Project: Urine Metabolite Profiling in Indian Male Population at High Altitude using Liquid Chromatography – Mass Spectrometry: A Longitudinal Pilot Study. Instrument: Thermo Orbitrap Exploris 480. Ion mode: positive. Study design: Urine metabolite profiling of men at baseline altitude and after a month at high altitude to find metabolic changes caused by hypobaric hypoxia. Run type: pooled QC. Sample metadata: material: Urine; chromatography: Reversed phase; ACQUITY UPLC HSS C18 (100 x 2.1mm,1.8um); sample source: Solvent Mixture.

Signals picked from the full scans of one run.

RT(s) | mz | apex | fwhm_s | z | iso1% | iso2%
757 | 154.9905 | 3.2e6 | 6 | - | - | -
760 | 184.9859 | 7.9e6 | 5 | - | - | -
760 | 110.0202 | 2.2e6 | 42 | - | - | -
762 | 154.9905 | 3.9e6 | 7 | - | - | -
763 | 114.0664 | 1.6e7 | 12 | - | - | -
763 | 101.0711 | 6.6e6 | 7 | - | - | -
764 | 684.2040 | 2.1e6 | 7 | 1 | 66 | 39
765 | 111.0204 | 4.7e6 | 15 | - | - | -
767 | 101.0711 | 6.5e6 | 5 | - | - | -
770 | 201.9913 | 7.3e6 | 30 | - | - | -
771 | 184.9859 | 8.7e6 | 10 | - | - | -
772 | 114.0664 | 1.6e7 | 7 | - | - | -
773 | 111.0204 | 5.1e6 | 13 | - | - | -
774 | 110.0202 | 3.1e6 | 7 | - | - | -
775 | 101.0711 | 6.8e6 | 6 | - | - | -
777 | 141.9589 | 4.1e6 | 27 | - | - | -
778 | 110.0202 | 2.9e6 | 8 | - | - | -
780 | 143.9592 | 1.7e6 | 97 | - | - | -
783 | 101.0711 | 7.1e6 | 13 | - | - | -
786 | 111.0204 | 4.9e6 | 13 | - | - | -
786 | 110.0202 | 3.5e6 | 7 | - | - | -
794 | 101.0711 | 7.2e6 | 7 | - | - | -
795 | 114.0664 | 1.4e7 | 14 | - | - | -
796 | 110.0202 | 3.0e6 | 7 | - | - | -
802 | 447.2728 | 8.8e6 | 3 | - | - | -
802 | 549.3407 | 7.1e6 | 3 | - | - | -
802 | 635.4349 | 6.8e6 | 3 | - | - | -
802 | 681.4194 | 5.5e6 | 3 | - | - | -
802 | 651.4089 | 5.2e6 | 4 | - | - | -
802 | 461.2884 | 5.1e6 | 3 | 1 | 15 | -
802 | 468.3904 | 2.9e6 | 3 | - | - | -
802 | 482.4063 | 2.3e6 | 3 | - | - | -
802 | 226.3702 | 1.8e6 | 5 | - | - | -
802 | 660.4900 | 1.7e7 | 4 | 1 | 39 | -
802 | 357.2618 | 1.5e7 | 4 | 1 | 18 | -
802 | 371.2775 | 1.5e7 | 4 | 1 | 19 | -
802 | 563.3774 | 1.5e7 | 4 | 1 | 34 | -
802 | 674.5057 | 1.4e7 | 4 | 1 | 39 | 12
802 | 623.3775 | 1.4e7 | 3 | - | - | -
802 | 579.3513 | 1.4e7 | 3 | 1 | 28 | -
802 | 144.9824 | 1.3e7 | 4 | 1 | 5 | 57
802 | 338.2907 | 1.3e7 | 4 | 1 | 21 | -
802 | 535.3251 | 1.3e7 | 4 | 1 | 28 | -
802 | 734.5267 | 1.2e7 | 4 | 1 | 47 | 7
802 | 366.3221 | 1.2e7 | 4 | 1 | 21 | -
802 | 607.4036 | 1.1e7 | 3 | 1 | 32 | -
802 | 667.4036 | 1.1e7 | 3 | 1 | 30 | -
802 | 365.2904 | 1.1e7 | 4 | 1 | 17 | -
802 | 335.2798 | 1.1e7 | 4 | 1 | 17 | -
802 | 491.2989 | 1.0e7 | 4 | 1 | 28 | -
802 | 503.3564 | 1.0e7 | 4 | 1 | 25 | -
802 | 489.3408 | 1.0e7 | 4 | 1 | 42 | -
802 | 704.5163 | 1.0e7 | 4 | 1 | 42 | -
802 | 110.0202 | 1.0e7 | 4 | - | - | -
802 | 533.3669 | 1.0e7 | 3 | 1 | 26 | -
802 | 352.3065 | 9.9e6 | 4 | 1 | 17 | -
802 | 651.4297 | 9.8e6 | 3 | 1 | 36 | -
802 | 113.9638 | 9.8e6 | 10 | 1 | 6 | -
802 | 718.5319 | 9.1e6 | 4 | 1 | 39 | -
802 | 547.3826 | 9.0e6 | 4 | 1 | 28 | -
802 | 711.4297 | 8.7e6 | 3 | - | - | -
802 | 593.3670 | 8.3e6 | 3 | 1 | 26 | -
802 | 349.2955 | 8.2e6 | 4 | 1 | 25 | -
802 | 327.2511 | 8.1e6 | 5 | 1 | 17 | -
802 | 778.5530 | 7.5e6 | 4 | 1 | 50 | 8
802 | 111.0204 | 7.5e6 | 13 | - | - | -
802 | 154.9905 | 7.4e6 | 8 | 1 | 7 | -
802 | 577.3931 | 7.2e6 | 4 | 1 | 36 | -
802 | 607.3827 | 6.9e6 | 3 | - | - | -
802 | 299.2198 | 6.8e6 | 4 | 1 | 11 | -
802 | 695.4559 | 6.7e6 | 3 | - | - | -
802 | 748.5424 | 6.6e6 | 4 | 1 | 43 | -
802 | 591.4087 | 6.3e6 | 4 | 1 | 36 | -
802 | 621.4190 | 6.2e6 | 3 | - | - | -
802 | 637.3931 | 6.0e6 | 3 | - | - | -
802 | 313.2355 | 5.9e6 | 5 | 1 | 17 | -
802 | 563.3566 | 5.5e6 | 3 | - | - | -
802 | 665.4453 | 5.4e6 | 4 | - | - | -
802 | 762.5581 | 5.3e6 | 4 | 1 | 39 | -
802 | 739.4824 | 5.0e6 | 3 | - | - | -
802 | 755.4559 | 5.0e6 | 4 | - | - | -
802 | 505.3147 | 5.0e6 | 3 | - | - | -
802 | 403.2466 | 5.0e6 | 4 | 1 | 20 | -
802 | 695.4351 | 5.0e6 | 3 | - | - | -
802 | 379.3063 | 4.8e6 | 4 | - | - | -
802 | 519.3313 | 4.7e6 | 4 | 1 | 38 | -
802 | 121.9663 | 4.7e6 | 4 | - | - | -
802 | 409.3169 | 4.4e6 | 4 | - | - | -
802 | 792.5686 | 4.2e6 | 4 | 1 | 34 | -
802 | 679.4611 | 4.0e6 | 6 | - | - | -
802 | 725.4456 | 3.9e6 | 3 | - | - | -
802 | 822.5793 | 3.9e6 | 4 | 1 | 44 | -
802 | 709.4715 | 3.9e6 | 4 | - | - | -
802 | 393.3218 | 3.8e6 | 4 | 1 | 25 | -
802 | 799.4824 | 3.5e6 | 5 | - | - | -
802 | 359.2201 | 3.3e6 | 4 | - | - | -
802 | 119.5231 | 3.3e6 | 6 | - | - | -
802 | 475.3042 | 3.2e6 | 4 | - | - | -
802 | 806.5842 | 3.1e6 | 4 | 1 | 36 | -
802 | 417.2621 | 2.7e6 | 4 | - | - | -
802 | 442.3203 | 2.4e6 | 4 | - | - | -
802 | 291.2536 | 2.4e6 | 4 | - | - | -
802 | 305.2692 | 2.2e6 | 4 | - | - | -
802 | 373.2358 | 2.2e6 | 4 | - | - | -
802 | 836.5949 | 2.1e6 | 4 | 1 | 50 | -
802 | 438.3798 | 2.0e6 | 4 | - | - | -
802 | 322.2956 | 2.0e6 | 5 | - | - | -
802 | 277.2378 | 1.9e6 | 4 | - | - | -
802 | 123.9645 | 1.9e6 | 5 | - | - | -
802 | 464.3333 | 1.8e6 | 4 | 2 | 44 | -
802 | 424.3642 | 1.8e6 | 4 | - | - | -
802 | 866.6056 | 1.8e6 | 4 | - | - | -
802 | 423.3322 | 1.8e6 | 4 | - | - | -
803 | 141.9588 | 8.0e6 | 23 | 1 | 3 | 23
803 | 124.0871 | 6.8e6 | 26 | - | - | -
809 | 136.0484 | 4.3e6 | 40 | - | - | -
812 | 114.0663 | 1.3e7 | 4 | - | - | -
812 | 1277.3562 | 2.3e6 | 42 | - | - | -
813 | 166.0978 | 1.9e6 | 250 | - | - | -
816 | 111.0204 | 4.8e6 | 9 | - | - | -
816 | 110.0202 | 3.7e6 | 27 | - | - | -
817 | 114.0663 | 1.5e7 | 10 | - | - | -
817 | 1223.2660 | 1.9e6 | 87 | - | - | -
822 | 1224.2667 | 2.3e6 | 90 | - | - | -
824 | 111.0204 | 4.7e6 | 7 | - | - | -
828 | 111.0204 | 4.4e6 | 4 | - | - | -
829 | 114.0664 | 1.3e7 | 10 | - | - | -
829 | 1226.2648 | 1.9e6 | 42 | - | - | -
830 | 184.9859 | 8.2e6 | 10 | - | - | -
832 | 1225.2652 | 2.4e6 | 86 | - | - | -
836 | 101.0711 | 7.6e6 | 37 | - | - | -
836 | 1202.3364 | 5.7e6 | 42 | 1 | 111 | -
836 | 1351.3753 | 1.9e6 | 41 | 1 | 102 | 78
839 | 124.0871 | 5.9e6 | 13 | - | - | -
842 | 122.0966 | 2.2e6 | 155 | - | - | -
844 | 101.0711 | 1.7e7 | 5 | 1 | 10 | -
846 | 304.8947 | 1.4e7 | 4 | 1 | 19 | 25
846 | 146.9806 | 1.1e7 | 4 | - | - | -
846 | 130.0613 | 6.4e6 | 3 | - | - | -
846 | 314.8504 | 5.9e6 | 4 | - | - | -
846 | 121.9664 | 5.9e6 | 4 | - | - | -
846 | 166.0978 | 5.6e6 | 4 | - | - | -
846 | 165.1138 | 4.3e6 | 4 | - | - | -
846 | 209.9465 | 2.9e6 | 5 | - | - | -
846 | 202.1806 | 2.8e6 | 3 | - | - | -
846 | 178.1230 | 2.5e6 | 6 | - | - | -
846 | 217.1051 | 2.4e6 | 4 | - | - | -
846 | 103.9558 | 2.4e6 | 4 | - | - | -
846 | 168.9198 | 2.3e6 | 6 | - | - | -
846 | 230.1405 | 1.8e6 | 3 | - | - | -
846 | 160.9647 | 1.5e7 | 7 | 1 | 7 | -
846 | 119.5231 | 1.2e7 | 5 | - | - | -
846 | 128.9510 | 1.1e7 | 6 | - | - | -
846 | 100.5101 | 9.6e6 | 4 | - | - | -
846 | 167.0131 | 9.1e6 | 3 | - | - | -
846 | 102.0340 | 8.2e6 | 3 | - | - | -
846 | 131.9745 | 7.9e6 | 6 | - | - | -
846 | 169.9776 | 7.3e6 | 5 | - | - | -
846 | 138.9956 | 7.2e6 | 4 | - | - | -
846 | 159.9695 | 7.1e6 | 4 | - | - | -
846 | 186.9813 | 6.9e6 | 6 | - | - | -
846 | 122.9642 | 5.7e6 | 4 | - | - | -
846 | 125.0712 | 5.1e6 | 8 | - | - | -
846 | 328.9160 | 4.9e6 | 4 | - | - | -
846 | 111.9685 | 4.7e6 | 6 | - | - | -
846 | 111.5221 | 4.7e6 | 3 | - | - | -
846 | 108.0151 | 4.5e6 | 5 | - | - | -
846 | 143.0818 | 4.0e6 | 47 | - | - | -
846 | 112.9670 | 3.8e6 | 3 | - | - | -
846 | 109.0225 | 3.4e6 | 5 | - | - | -
846 | 100.5265 | 3.4e6 | 3 | - | - | -
846 | 111.9846 | 3.4e6 | 5 | - | - | -
846 | 144.9923 | 3.4e6 | 3 | - | - | -
846 | 152.9952 | 3.3e6 | 5 | - | - | -
846 | 140.9620 | 3.2e6 | 3 | - | - | -
846 | 179.9858 | 3.1e6 | 5 | - | - | -
846 | 180.9902 | 3.1e6 | 4 | - | - | -
846 | 100.0289 | 2.9e6 | 3 | - | - | -
846 | 200.9728 | 2.8e6 | 6 | - | - | -
846 | 140.9960 | 2.8e6 | 7 | - | - | -
846 | 117.9597 | 2.8e6 | 3 | - | - | -
846 | 155.9858 | 2.5e6 | 7 | - | - | -
846 | 109.5218 | 2.4e6 | 3 | - | - | -
846 | 143.9971 | 2.3e6 | 3 | - | - | -
846 | 285.8941 | 2.3e6 | 4 | - | - | -
846 | 178.9753 | 2.1e6 | 8 | - | - | -
846 | 113.0169 | 2.1e6 | 4 | - | - | -
846 | 114.9644 | 2.1e6 | 7 | - | - | -
846 | 181.9886 | 2.1e6 | 3 | - | - | -
846 | 110.5209 | 2.1e6 | 3 | - | - | -
846 | 186.0190 | 2.0e6 | 3 | - | - | -
846 | 108.5127 | 1.9e6 | 6 | - | - | -
846 | 143.9812 | 1.7e6 | 5 | - | - | -
847 | 172.9567 | 8.1e6 | 11 | 1 | 4 | 28
847 | 129.0661 | 5.6e6 | 7 | 1 | 4 | -
847 | 223.9888 | 3.4e6 | 6 | - | - | -
847 | 158.9620 | 3.0e6 | 10 | - | - | -
847 | 195.9938 | 2.6e6 | 5 | - | - | -
847 | 126.9722 | 2.5e6 | 5 | - | - | -
847 | 131.9300 | 2.0e6 | 10 | - | - | -
